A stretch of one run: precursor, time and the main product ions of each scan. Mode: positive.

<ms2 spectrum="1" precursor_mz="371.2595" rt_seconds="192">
<mz>93.0694 109.0643 143.0865 145.1008 155.0849 157.1008 197.1335 211.1482 271.1665 335.2351 353.2483 354.2457 369.2352 371.2615</mz>
<ab>26 21 24 16 21 26 16 21 16 24 100 24 16 68</ab>
</ms2>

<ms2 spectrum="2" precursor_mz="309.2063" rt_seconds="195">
<mz>95.0848 107.0500 119.0856 123.0796 125.0982 135.0802 139.1102 145.1013 147.1171 156.0784 209.1529 275.1980 291.1980 309.2105</mz>
<ab>69 70 57 100 74 78 58 92 94 75 57 70 61 83</ab>
</ms2>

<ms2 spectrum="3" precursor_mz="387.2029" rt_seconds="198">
<mz>83.0861 97.0655 97.1020 109.0663 119.0879 125.0977 157.1030 189.1126 199.0991 207.1392 211.1384 217.1559 349.2215 387.2077</mz>
<ab>46 50 54 47 36 59 57 40 63 40 41 48 40 100</ab>
</ms2>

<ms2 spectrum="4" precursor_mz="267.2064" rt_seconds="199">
<mz>91.0543 97.0637 99.0443 105.0706 121.0996 133.0921 145.0632 149.1357 177.1277 183.0992 192.1080 204.1795 251.1626 267.2103</mz>
<ab>26 28 32 26 26 23 21 20 31 20 24 32 27 100</ab>
</ms2>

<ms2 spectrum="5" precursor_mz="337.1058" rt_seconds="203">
<mz>85.0279 133.1037 135.1217 155.1066 157.0998 175.0800 177.0858 195.1412 202.1021 259.1346 277.0952 335.1154 335.1844 337.1076</mz>
<ab>3 3 2 2 3 3 2 2 3 3 3 3 87 100</ab>
</ms2>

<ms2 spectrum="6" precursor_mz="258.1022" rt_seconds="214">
<mz>105.0330 106.0369 117.0915 118.0953 145.0710 160.9907 163.0762 164.0794 179.0013 197.0143 197.0853 206.0886 215.0240 258.1012</mz>
<ab>100 28 31 10 16 42 88 68 46 33 13 15 39 23</ab>
</ms2>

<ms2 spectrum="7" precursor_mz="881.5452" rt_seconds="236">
<mz>145.1017 161.1333 173.1331 199.1495 213.1662 227.1407 239.1812 245.1520 355.2643 356.2671 357.2777 373.2758 374.2790 391.2850</mz>
<ab>5 6 4 5 6 5 5 6 100 25 13 72 18 11</ab>
</ms2>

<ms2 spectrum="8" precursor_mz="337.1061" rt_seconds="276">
<mz>85.0666 119.0852 121.1012 135.1250 149.0949 157.0943 176.0710 197.1277 222.1225 261.1451 312.2609 335.1833 335.2213 337.1071</mz>
<ab>2 2 2 1 2 2 2 1 2 2 2 7 59 100</ab>
</ms2>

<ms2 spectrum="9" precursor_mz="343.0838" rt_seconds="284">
<mz>77.0379 81.0338 105.0335 106.0366 149.0602 150.0639 163.0757 239.0023 265.0172 267.0160 281.0298 283.0284 284.0336 285.0266</mz>
<ab>3 4 100 8 64 6 6 4 7 4 3 28 5 7</ab>
</ms2>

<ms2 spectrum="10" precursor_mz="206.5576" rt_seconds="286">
<mz>84.9610 105.0331 106.0338 113.9613 147.9823 148.1358 160.9878 161.9863 179.0031 197.0100 199.0453</mz>
<ab>8 100 13 5 7 5 7 5 12 18 7</ab>
</ms2>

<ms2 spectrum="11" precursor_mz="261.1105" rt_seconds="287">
<mz>81.0696 97.0655 105.0267 106.0345 151.0283 161.1342 165.1250 178.9955 195.0300 199.1161 203.1015 204.1814 247.1219 261.1122</mz>
<ab>6 7 7 6 6 8 10 5 5 8 7 9 7 100</ab>
</ms2>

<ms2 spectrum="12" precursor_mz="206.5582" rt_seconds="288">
<mz>105.0326 106.0373 107.0228 109.0654 109.1001 111.0407 115.0049 133.0979 178.9984 180.9808 197.0119</mz>
<ab>100 15 8 9 6 3 7 8 5 7 27</ab>
</ms2>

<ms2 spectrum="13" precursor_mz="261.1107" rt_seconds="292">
<mz>114.0517 129.0531 156.0923 161.0505 163.0276 185.0650 195.1806 207.1350 210.1308 245.2299 249.1700 254.1437 259.0846 261.1131</mz>
<ab>10 11 17 12 11 11 13 10 14 16 16 11 10 100</ab>
</ms2>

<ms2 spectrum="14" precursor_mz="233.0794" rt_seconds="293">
<mz>105.0341 107.0793 123.0098 125.0581 146.9530 160.9888 170.9072 178.9990 193.0209 199.0611 211.0164 215.0231 223.0393 233.0805</mz>
<ab>14 11 9 10 8 18 10 10 8 11 12 9 9 100</ab>
</ms2>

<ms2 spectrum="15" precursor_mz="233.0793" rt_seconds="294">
<mz>105.0332 114.9454 125.9852 139.0199 140.1168 145.0590 152.9938 153.0207 161.0616 197.1124 211.0118 212.9941 215.0236 233.0810</mz>
<ab>6 8 8 9 7 8 6 7 7 4 5 10 7 100</ab>
</ms2>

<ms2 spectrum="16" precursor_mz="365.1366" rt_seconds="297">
<mz>79.0541 85.0699 127.1375 138.0883 145.0219 149.1361 178.0340 183.1057 208.1370 209.1381 245.0656 287.1238 322.2057 365.1394</mz>
<ab>8 6 5 5 5 5 5 5 5 5 5 6 6 100</ab>
</ms2>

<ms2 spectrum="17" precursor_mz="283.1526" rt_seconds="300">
<mz>83.0872 85.1022 95.0837 107.0848 108.0894 137.0286 149.0217 159.0534 165.1615 212.1309 223.1356 246.1645 281.1735 283.1528</mz>
<ab>12 7 11 6 6 8 10 6 5 6 6 6 8 100</ab>
</ms2>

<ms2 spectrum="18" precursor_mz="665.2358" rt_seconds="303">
<mz>87.0441 89.0602 123.0819 133.0842 164.1074 168.1073 177.1137 221.1373 243.1559 337.1060 338.1116 351.1219 352.1239 407.0593</mz>
<ab>3 19 4 8 4 6 6 8 3 92 20 100 22 5</ab>
</ms2>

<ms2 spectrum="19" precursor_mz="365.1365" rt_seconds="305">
<mz>83.0836 93.0682 99.0854 135.0694 164.0805 166.9865 181.0744 182.9449 195.1119 198.1874 249.2078 281.9489 363.2077 365.1414</mz>
<ab>6 6 8 6 6 7 6 7 7 6 6 6 10 100</ab>
</ms2>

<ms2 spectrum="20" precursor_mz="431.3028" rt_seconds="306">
<mz>112.0280 131.0019 149.0129 203.1127 212.1188 239.1296 257.1435 275.1532 294.1962 294.6967 295.2001 303.1989 331.1803 349.1938</mz>
<ab>4 10 7 10 6 5 6 11 100 31 6 8 4 4</ab>
</ms2>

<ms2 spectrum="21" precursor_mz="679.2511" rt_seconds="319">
<mz>164.0816 337.1063 338.1126 339.1108 365.1375 366.1454 677.0614</mz>
<ab>2 100 17 3 55 13 2</ab>
</ms2>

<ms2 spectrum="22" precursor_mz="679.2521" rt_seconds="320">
<mz>83.0485 140.1171 153.1204 157.0991 243.1386 265.1690 337.1048 338.1027 365.1363 366.1426 455.2234 676.3968 677.3830 677.4369</mz>
<ab>7 5 9 6 6 5 94 29 100 29 7 8 7 7</ab>
</ms2>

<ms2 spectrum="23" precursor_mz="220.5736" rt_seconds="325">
<mz>77.0377 95.0497 105.0331 106.0381 160.9869 161.0961 162.0975 163.0768 165.9920 170.9715 179.0018 197.0161 209.0641 215.0280</mz>
<ab>14 9 100 22 11 8 7 20 12 7 26 29 6 11</ab>
</ms2>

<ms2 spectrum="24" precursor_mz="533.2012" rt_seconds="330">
<mz>105.0332 106.0365 160.9915 163.0758 179.0022 197.0116 215.0242 301.1095 362.1288 363.1308 364.1242 399.1118 503.1384 521.1495</mz>
<ab>40 3 8 28 8 9 6 23 100 10 3 5 12 6</ab>
</ms2>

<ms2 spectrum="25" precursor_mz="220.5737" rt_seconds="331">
<mz>77.0361 81.0182 105.0326 126.9797 132.9787 160.9915 163.0776 164.0763 179.0016 197.0152 198.0165 215.0218 216.0246 217.9259</mz>
<ab>5 4 100 5 4 14 29 3 19 14 10 17 3 3</ab>
</ms2>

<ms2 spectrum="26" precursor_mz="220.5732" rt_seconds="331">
<mz>105.0331 106.0369 122.0629 128.9651 151.1125 160.9942 161.9908 163.0775 179.0035 197.0108 209.0629 212.9854 215.0240 218.0747</mz>
<ab>100 8 4 5 5 8 5 15 15 18 10 5 16 6</ab>
</ms2>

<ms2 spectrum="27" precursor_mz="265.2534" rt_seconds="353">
<mz>79.0540 81.0694 83.0859 95.0851 97.1005 107.0845 109.1014 111.1174 121.1012 135.1181 149.1329 163.1499 247.2427 265.2547</mz>
<ab>12 40 32 26 26 22 25 13 30 29 23 16 58 100</ab>
</ms2>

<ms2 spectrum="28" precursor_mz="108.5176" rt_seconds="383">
<mz>75.9453 78.0011 78.9973 81.0716 86.0071 87.0038 88.0051 95.9924 96.0069 97.0010 97.0168 98.0108 105.0139 106.0129</mz>
<ab>12 16 8 13 12 100 13 16 57 12 15 51 12 19</ab>
</ms2>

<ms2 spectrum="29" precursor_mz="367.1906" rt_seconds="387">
<mz>116.9745 131.0008 148.9621 173.0135 174.9904 181.0532 189.0070 191.0202 303.1464 321.1567 323.1528 339.1676 341.1636 365.1393</mz>
<ab>9 14 7 9 20 8 12 11 12 28 8 44 13 100</ab>
</ms2>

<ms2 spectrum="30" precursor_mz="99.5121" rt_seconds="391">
<mz>79.0037 81.0259 83.9966 88.0031 96.0094 97.0086 97.0904 98.0095</mz>
<ab>14 7 13 44 18 100 19 15</ab>
</ms2>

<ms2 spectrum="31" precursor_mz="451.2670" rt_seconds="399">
<mz>81.0680 89.0561 99.1161 133.0876 139.1142 173.1278 177.1164 214.0494 222.9660 239.1507 282.1442 449.2843 449.3311 451.2665</mz>
<ab>12 7 9 9 7 6 8 6 5 12 6 15 6 100</ab>
</ms2>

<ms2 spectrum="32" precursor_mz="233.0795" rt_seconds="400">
<mz>95.0858 105.0367 111.0452 135.0510 148.0737 149.0132 160.9617 163.9856 174.9964 188.9870 192.0779 219.0784 221.2216 233.0806</mz>
<ab>24 10 13 11 10 21 13 10 10 10 19 12 12 100</ab>
</ms2>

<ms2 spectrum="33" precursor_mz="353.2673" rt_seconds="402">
<mz>97.0605 98.9755 123.0837 149.0599 185.0007 194.1277 225.1634 230.1409 331.3089 342.7001 349.3230 351.2495 351.2822 353.2698</mz>
<ab>10 17 11 11 11 12 11 30 13 11 13 13 16 100</ab>
</ms2>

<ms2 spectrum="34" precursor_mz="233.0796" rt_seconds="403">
<mz>81.0530 91.9409 112.0275 115.9643 153.9913 155.9855 158.9786 164.9827 176.9781 180.8832 189.9992 191.0029 217.1316 233.0763</mz>
<ab>7 7 11 7 5 6 7 7 9 6 18 5 8 100</ab>
</ms2>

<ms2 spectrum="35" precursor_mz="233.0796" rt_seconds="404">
<mz>120.0712 120.9781 133.9729 145.9879 158.9892 159.9795 164.9867 166.9846 176.9041 183.8701 188.0228 189.9914 214.9873 233.0821</mz>
<ab>13 9 10 11 15 9 11 16 11 11 9 22 9 100</ab>
</ms2>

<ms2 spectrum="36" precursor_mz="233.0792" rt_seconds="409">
<mz>76.9315 85.0997 115.9665 123.1189 142.9872 143.9958 156.9877 181.0103 187.1429 188.1193 198.9920 210.0061 222.1406 233.0817</mz>
<ab>8 10 17 9 22 9 13 7 9 8 7 9 15 100</ab>
</ms2>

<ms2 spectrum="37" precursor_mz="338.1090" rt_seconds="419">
<mz>105.0746 106.9428 131.0006 155.1577 157.1090 169.0193 188.9926 211.0255 215.0128 229.0763 260.2051 320.8256 336.2631 338.1084</mz>
<ab>14 13 12 14 16 12 17 13 16 15 17 18 25 100</ab>
</ms2>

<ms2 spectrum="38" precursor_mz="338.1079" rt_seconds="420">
<mz>112.0125 125.0248 138.9119 153.9910 159.9980 174.9899 185.0428 191.0035 195.0396 195.0705 214.9315 237.1847 239.1096 338.1086</mz>
<ab>4 6 5 6 5 16 5 7 6 4 4 5 5 100</ab>
</ms2>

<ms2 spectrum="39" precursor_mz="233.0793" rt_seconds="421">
<mz>89.9057 116.9710 134.9852 164.9694 167.9559 180.9778 215.8876 221.8984 233.0801</mz>
<ab>12 11 10 9 7 10 7 10 100</ab>
</ms2>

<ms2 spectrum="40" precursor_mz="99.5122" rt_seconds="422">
<mz>78.9974 84.9968 88.0048 89.0014 96.0124 97.0102 97.9995 98.0110</mz>
<ab>7 16 80 10 13 100 10 16</ab>
</ms2>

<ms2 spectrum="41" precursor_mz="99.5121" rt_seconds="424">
<mz>78.9980 88.0045 97.0094 98.0067</mz>
<ab>26 39 100 12</ab>
</ms2>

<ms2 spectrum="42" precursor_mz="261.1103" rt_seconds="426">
<mz>79.0467 109.0660 116.0600 119.9544 135.0171 166.9672 176.0856 185.1307 203.8842 205.0644 205.8665 232.8618 235.9929 261.1121</mz>
<ab>11 9 8 9 12 11 9 12 10 9 9 10 7 100</ab>
</ms2>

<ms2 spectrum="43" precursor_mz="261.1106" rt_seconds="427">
<mz>97.0569 106.9640 109.0662 118.9589 135.9736 143.0590 185.9884 188.9971 203.8822 219.2031 222.8821 236.8948 237.0269 261.1090</mz>
<ab>14 14 14 10 12 14 11 12 12 10 13 18 11 100</ab>
</ms2>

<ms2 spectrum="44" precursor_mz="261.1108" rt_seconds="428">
<mz>109.0702 170.9959 178.0804 187.9639 194.8881 205.8599 221.8597 228.8953 231.8851 236.9098 243.8914 247.9708 256.8988 261.1120</mz>
<ab>9 7 6 9 12 4 7 6 7 8 7 9 6 100</ab>
</ms2>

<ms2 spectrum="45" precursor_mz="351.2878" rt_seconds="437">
<mz>95.0179 116.9658 124.0747 140.8943 142.1583 151.0952 154.9983 186.1574 200.0574 236.1059 243.0569 281.2643 331.3120 351.2847</mz>
<ab>11 12 15 12 15 10 11 16 10 16 14 18 15 100</ab>
</ms2>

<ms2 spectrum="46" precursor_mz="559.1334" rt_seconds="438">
<mz>120.9980 121.1056 209.0076 224.0617 227.0449 237.1177 262.1507 355.0603 356.0831 371.1085 373.1104 375.1001 388.1903 559.1313</mz>
<ab>9 12 11 16 20 11 14 11 9 9 12 9 10 100</ab>
</ms2>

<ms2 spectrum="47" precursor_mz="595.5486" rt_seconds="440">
<mz>75.0274 77.0041 81.0704 99.0622 109.0957 115.0557 117.0746 131.0873 269.1335 313.2843 343.2622 577.5291 578.5500 595.5489</mz>
<ab>2 4 4 2 2 2 3 4 2 2 2 3 3 100</ab>
</ms2>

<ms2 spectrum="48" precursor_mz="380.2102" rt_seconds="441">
<mz>131.0018 140.9831 167.0055 170.9975 185.0122 189.0062 199.0288 203.0212 241.0755 337.1671 339.1835 341.1879 357.1946 359.1912</mz>
<ab>27 38 30 24 66 70 26 51 34 68 100 24 88 27</ab>
</ms2>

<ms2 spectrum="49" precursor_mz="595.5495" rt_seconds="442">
<mz>75.0269 77.0029 97.0649 99.0614 101.0409 105.0343 113.0787 117.0709 311.3149 395.3744 412.3620 420.4227 577.5367 595.5500</mz>
<ab>7 6 6 5 6 4 6 8 5 7 7 5 5 100</ab>
</ms2>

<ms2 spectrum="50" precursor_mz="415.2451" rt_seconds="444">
<mz>97.0640 98.0703 101.0423 140.9846 178.0014 185.0133 199.0289 323.3537 339.1828 339.2455 340.1870 341.1790 350.3595 415.2465</mz>
<ab>13 5 5 4 4 5 5 5 10 4 4 6 4 100</ab>
</ms2>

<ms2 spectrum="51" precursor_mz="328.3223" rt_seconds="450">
<mz>83.0841 95.0854 109.1011 111.0768 114.0911 121.1030 125.0977 147.0826 187.0156 245.8791 262.8913 271.2602 310.3078 328.3265</mz>
<ab>20 36 21 24 27 22 20 21 21 27 26 29 28 100</ab>
</ms2>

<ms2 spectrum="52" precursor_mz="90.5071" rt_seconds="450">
<mz>85.0049 87.9993</mz>
<ab>100 22</ab>
</ms2>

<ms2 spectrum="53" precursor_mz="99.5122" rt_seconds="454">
<mz>76.9320 78.9992 79.9970 88.0044 88.1224 89.0015 93.0005 93.9452 97.0093 98.0068</mz>
<ab>4 5 5 58 3 13 5 4 100 15</ab>
</ms2>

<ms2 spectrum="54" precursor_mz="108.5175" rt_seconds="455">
<mz>75.9361 78.9987 80.9409 83.9959 88.0005 94.0104 96.0118 97.0076 98.0101 106.0144 106.9851 107.0133</mz>
<ab>14 26 19 46 36 11 24 55 47 100 6 22</ab>
</ms2>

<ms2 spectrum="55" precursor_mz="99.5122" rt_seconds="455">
<mz>78.9998 79.9977 83.9955 88.0041 89.0022 97.0083 98.0099</mz>
<ab>14 5 17 82 11 100 7</ab>
</ms2>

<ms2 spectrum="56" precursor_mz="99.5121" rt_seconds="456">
<mz>78.9960 87.9757 88.0042 89.0027 89.0164 97.0095 98.0079</mz>
<ab>13 11 67 8 7 100 48</ab>
</ms2>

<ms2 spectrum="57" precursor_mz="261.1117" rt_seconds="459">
<mz>115.9655 132.9948 139.0713 166.0950 179.9914 202.8709 209.0159 230.8854 235.8963 236.8910 243.1973 243.2322 243.8958 261.1113</mz>
<ab>8 4 12 15 5 7 10 6 12 11 14 7 16 100</ab>
</ms2>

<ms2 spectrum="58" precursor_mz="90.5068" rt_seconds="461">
<mz>78.9984 88.0046 88.9821 89.0023</mz>
<ab>33 100 29 53</ab>
</ms2>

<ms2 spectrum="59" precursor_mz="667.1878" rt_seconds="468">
<mz>483.1252 497.1040 513.1378 572.1539 573.1620 590.1593 591.1707 624.1586 631.1664 632.1663 649.1859 663.1476 664.1565 667.1879</mz>
<ab>12 9 13 16 13 15 12 9 100 42 13 17 16 21</ab>
</ms2>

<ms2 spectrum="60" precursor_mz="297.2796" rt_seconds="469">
<mz>83.0476 83.0843 85.1018 121.1045 135.1131 195.0949 196.0989 205.1955 207.0937 209.0646 223.0816 225.1018 225.1282 265.2475</mz>
<ab>72 54 76 62 89 69 76 58 56 57 85 70 55 100</ab>
</ms2>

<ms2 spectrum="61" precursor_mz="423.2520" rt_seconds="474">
<mz>145.0179 152.9974 173.0110 174.9891 184.9848 189.0069 341.1960 359.2104 361.2148 377.2222 379.2130 395.2310 396.2361 397.2288</mz>
<ab>16 16 17 26 20 29 19 75 24 71 19 100 24 28</ab>
</ms2>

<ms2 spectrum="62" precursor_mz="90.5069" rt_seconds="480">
<mz>78.9994 88.0030 88.5011</mz>
<ab>33 100 27</ab>
</ms2>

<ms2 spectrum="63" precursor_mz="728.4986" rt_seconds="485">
<mz>81.0297 87.0448 108.0859 117.0922 157.1044 175.1332 186.1244 215.1445 244.1694 389.2527 447.2975 505.3353 621.4255 728.4965</mz>
<ab>3 4 5 7 5 7 6 4 4 4 6 6 4 100</ab>
</ms2>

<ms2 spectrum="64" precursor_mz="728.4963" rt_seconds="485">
<mz>87.0461 99.0802 108.0849 117.0926 157.1222 166.1291 175.1320 186.1244 215.1458 233.1751 447.3113 505.3463 619.4061 728.4982</mz>
<ab>4 6 9 13 5 5 5 8 5 4 6 4 5 100</ab>
</ms2>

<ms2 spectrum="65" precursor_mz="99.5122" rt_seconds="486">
<mz>79.0009 88.0041 89.0031 97.0094 98.0061</mz>
<ab>12 22 4 100 18</ab>
</ms2>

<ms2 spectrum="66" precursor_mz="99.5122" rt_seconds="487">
<mz>78.9991 84.9957 88.0035 89.0036 97.0099 98.0068</mz>
<ab>42 10 38 19 100 35</ab>
</ms2>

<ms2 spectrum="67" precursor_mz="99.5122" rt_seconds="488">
<mz>79.0009 79.9970 80.9763 84.9462 88.0041 97.0091 98.0025</mz>
<ab>27 15 17 12 65 100 14</ab>
</ms2>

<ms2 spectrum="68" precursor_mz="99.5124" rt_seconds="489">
<mz>78.9975 79.9993 83.9966 88.0041 88.0731 89.0043 94.8773 97.0107 98.0045</mz>
<ab>6 15 6 100 2 23 3 87 8</ab>
</ms2>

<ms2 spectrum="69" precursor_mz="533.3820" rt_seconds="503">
<mz>93.0684 123.0402 133.1092 137.0621 157.0143 159.1119 179.0663 282.2806 299.2996 352.7697 456.8947 483.2397 531.3871 533.3822</mz>
<ab>5 5 6 5 5 6 5 14 10 7 5 5 10 100</ab>
</ms2>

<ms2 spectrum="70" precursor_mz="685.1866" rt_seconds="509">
<mz>149.0468 167.0576 223.0614 225.0435 267.0007 285.0089 299.0600 355.0716 356.0733 359.0269 371.1056 372.0976 429.0888 445.1232</mz>
<ab>25 39 46 77 25 66 38 100 56 64 86 32 78 52</ab>
</ms2>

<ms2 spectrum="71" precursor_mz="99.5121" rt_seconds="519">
<mz>78.9992 83.9952 88.0033 97.0094 97.0879 97.1158 98.0029</mz>
<ab>37 16 56 100 5 7 7</ab>
</ms2>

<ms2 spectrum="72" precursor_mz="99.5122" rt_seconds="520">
<mz>78.9964 83.9948 88.0055 88.1145 89.0014 97.0091 98.0084</mz>
<ab>11 7 79 10 18 100 27</ab>
</ms2>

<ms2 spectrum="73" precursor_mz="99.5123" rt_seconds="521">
<mz>78.9992 79.9974 83.9995 88.0054 89.0050 97.0096 98.0035</mz>
<ab>11 5 10 40 6 100 8</ab>
</ms2>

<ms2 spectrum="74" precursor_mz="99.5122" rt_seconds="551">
<mz>88.0035 97.0084 98.0065</mz>
<ab>25 100 19</ab>
</ms2>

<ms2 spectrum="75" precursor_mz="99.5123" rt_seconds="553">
<mz>78.9992 79.9968 88.0033 97.0092 97.9511 98.0055</mz>
<ab>25 22 100 70 20 86</ab>
</ms2>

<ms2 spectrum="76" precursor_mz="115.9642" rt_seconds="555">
<mz>92.9492 115.9632</mz>
<ab>33 100</ab>
</ms2>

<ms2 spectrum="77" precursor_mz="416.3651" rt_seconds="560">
<mz>113.0626 122.0719 123.0802 137.0625 150.0700 151.0753 152.0821 164.0857 165.0926 177.0901 191.1079 192.1118 205.1239 416.3650</mz>
<ab>3 8 12 4 18 100 13 3 3 10 16 6 8 75</ab>
</ms2>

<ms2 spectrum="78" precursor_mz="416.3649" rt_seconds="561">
<mz>95.0849 107.0478 119.0844 123.0800 135.0837 137.0589 150.0665 151.0766 152.0832 153.0874 175.1064 191.1069 205.1181 416.3680</mz>
<ab>10 5 6 13 7 5 15 100 10 5 5 9 6 97</ab>
</ms2>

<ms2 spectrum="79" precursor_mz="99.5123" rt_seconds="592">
<mz>79.9964 82.0679 83.9952 88.0048 97.0098 98.0057</mz>
<ab>4 16 12 87 100 33</ab>
</ms2>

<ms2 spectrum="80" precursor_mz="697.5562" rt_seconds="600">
<mz>101.0694 123.1185 125.0646 297.9909 401.2326 403.2275 409.1993 463.2087 561.3801 561.4442 651.4108 695.5649 695.7154 697.5616</mz>
<ab>12 4 4 4 6 5 5 6 5 4 5 5 10 100</ab>
</ms2>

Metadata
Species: Homo sapiens
MS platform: maXis
Study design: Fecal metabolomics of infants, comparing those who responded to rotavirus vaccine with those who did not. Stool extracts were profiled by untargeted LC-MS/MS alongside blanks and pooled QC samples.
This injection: clinical group: rotavirus vaccine responder; cesarean delivery: No; treatment: antibiotic use: <1 week; material: stool; extract: 90% ethanol
Data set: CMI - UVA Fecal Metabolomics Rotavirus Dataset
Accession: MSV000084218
